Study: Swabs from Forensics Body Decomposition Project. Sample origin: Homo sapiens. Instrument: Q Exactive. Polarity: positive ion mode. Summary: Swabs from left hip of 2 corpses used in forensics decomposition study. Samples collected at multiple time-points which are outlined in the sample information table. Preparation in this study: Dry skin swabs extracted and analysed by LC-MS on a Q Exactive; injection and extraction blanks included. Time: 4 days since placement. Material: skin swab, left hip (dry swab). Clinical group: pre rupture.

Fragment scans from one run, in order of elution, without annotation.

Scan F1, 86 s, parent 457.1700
241.304: 28;
287.146: 198;
305.156: 288;
341.124: 125;
351.114: 27;
359.209: 62;
402.965: 31;
439.169: 167;
440.169: 48;
457.171: 999

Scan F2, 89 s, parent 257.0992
89.060: 21;
122.058: 18;
133.087: 13;
140.068: 161;
141.073: 16;
196.094: 62;
197.102: 17;
200.921: 12;
234.951: 48;
257.099: 999

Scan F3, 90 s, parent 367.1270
163.028: 49;
189.043: 51;
207.054: 132;
233.069: 195;
251.080: 122;
277.095: 281;
278.099: 31;
321.122: 999;
322.125: 161

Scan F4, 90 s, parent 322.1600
303.141: 999;
304.144: 430;
305.146: 85;
322.158: 282

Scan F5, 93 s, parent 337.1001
205.017: 50;
249.045: 66;
263.060: 33;
293.071: 32;
303.145: 83;
304.144: 999;
305.146: 348;
318.124: 44

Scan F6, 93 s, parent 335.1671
233.069: 40;
303.141: 999;
304.144: 180;
317.120: 55;
335.167: 461

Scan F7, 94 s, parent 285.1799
89.060: 999;
90.063: 400;
91.064: 79;
133.086: 472;
134.089: 272;
135.090: 60;
177.112: 65;
178.115: 87;
239.149: 162;
240.152: 60

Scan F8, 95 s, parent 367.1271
163.028: 65;
189.043: 51;
207.054: 156;
233.069: 206;
251.080: 144;
277.095: 299;
278.099: 35;
321.122: 999;
322.125: 167;
348.171: 34

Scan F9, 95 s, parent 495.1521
89.060: 231;
125.000: 282;
133.086: 138;
169.026: 90;
177.112: 35;
178.123: 39;
375.198: 99;
393.209: 517;
394.213: 102;
495.154: 999

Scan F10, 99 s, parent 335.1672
303.141: 999;
304.144: 161;
335.167: 461

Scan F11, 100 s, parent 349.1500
259.116: 32;
261.131: 30;
277.095: 51;
317.120: 999;
318.124: 157;
319.115: 48;
349.145: 441

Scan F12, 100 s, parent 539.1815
89.060: 61;
133.087: 42;
239.090: 26;
437.235: 420;
438.238: 100;
539.179: 999

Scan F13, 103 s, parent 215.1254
84.960: 33;
144.081: 990;
157.026: 89;
215.125: 999

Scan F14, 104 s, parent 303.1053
231.084: 928;
232.087: 101;
245.045: 48;
303.105: 999

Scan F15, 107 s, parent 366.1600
163.028: 167;
207.054: 246;
233.070: 369;
251.080: 210;
277.096: 294;
278.103: 142;
307.162: 212;
321.127: 276;
347.167: 999;
348.171: 605

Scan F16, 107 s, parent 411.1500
163.028: 40;
189.043: 39;
207.054: 120;
233.069: 165;
251.080: 106;
277.095: 166;
321.122: 179;
365.148: 999;
366.151: 216;
367.151: 34

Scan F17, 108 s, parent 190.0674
116.966: 229;
126.044: 179;
138.032: 284;
139.051: 579;
139.982: 350;
147.038: 232;
161.064: 999;
167.977: 658;
168.054: 228;
190.067: 652

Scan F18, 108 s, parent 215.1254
81.071: 12;
84.960: 22;
93.071: 12;
97.066: 10;
133.103: 11;
143.070: 14;
144.082: 19;
192.948: 14;
193.947: 14;
215.125: 999

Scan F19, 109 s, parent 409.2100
207.054: 46;
233.069: 81;
251.080: 56;
277.095: 88;
321.122: 76;
365.148: 624;
368.228: 27;
391.193: 699;
392.197: 149;
409.204: 999

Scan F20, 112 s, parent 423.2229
347.169: 13;
405.173: 121;
406.177: 27;
407.175: 9;
423.221: 999

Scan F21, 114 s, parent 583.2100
89.060: 255;
113.060: 58;
133.086: 158;
135.011: 71;
159.118: 30;
177.114: 33;
179.039: 31;
481.262: 680;
482.265: 197;
583.210: 999

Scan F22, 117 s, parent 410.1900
163.028: 20;
207.054: 46;
233.069: 55;
251.080: 35;
277.096: 53;
351.188: 24;
365.148: 30;
391.194: 51;
392.198: 28;
410.186: 999

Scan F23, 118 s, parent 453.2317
207.054: 71;
233.069: 138;
251.080: 90;
277.096: 144;
321.122: 72;
365.148: 102;
409.174: 800;
435.220: 750;
436.223: 189;
453.230: 999

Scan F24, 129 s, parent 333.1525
89.060: 8;
111.042: 7;
127.038: 8;
179.035: 8;
199.094: 7;
240.111: 9;
243.120: 27;
273.131: 107;
274.134: 15;
333.152: 999

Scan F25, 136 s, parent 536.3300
87.045: 999;
88.048: 59;
89.061: 634;
103.040: 139;
113.061: 193;
131.070: 144;
133.088: 406;
134.091: 74;
157.086: 55;
177.115: 116

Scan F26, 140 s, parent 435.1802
89.060: 30;
305.156: 163;
363.119: 39;
363.162: 999;
364.165: 182;
375.198: 53;
377.177: 100;
389.177: 67

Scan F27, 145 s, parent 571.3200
83.050: 9;
87.045: 23;
89.060: 9;
113.060: 8;
571.319: 999

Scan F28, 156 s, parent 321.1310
79.055: 6;
81.070: 9;
87.045: 14;
89.060: 12;
105.071: 7;
107.087: 6;
119.087: 8;
121.101: 11;
187.058: 12;
321.136: 999

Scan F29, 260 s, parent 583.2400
79.056: 323;
81.071: 362;
87.046: 420;
89.061: 999;
95.087: 288;
133.088: 566;
241.180: 455;
327.199: 313;
463.192: 331;
523.213: 468

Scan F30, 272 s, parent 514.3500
87.045: 30;
89.061: 157;
133.088: 94;
171.140: 999;
172.144: 113;
177.115: 32
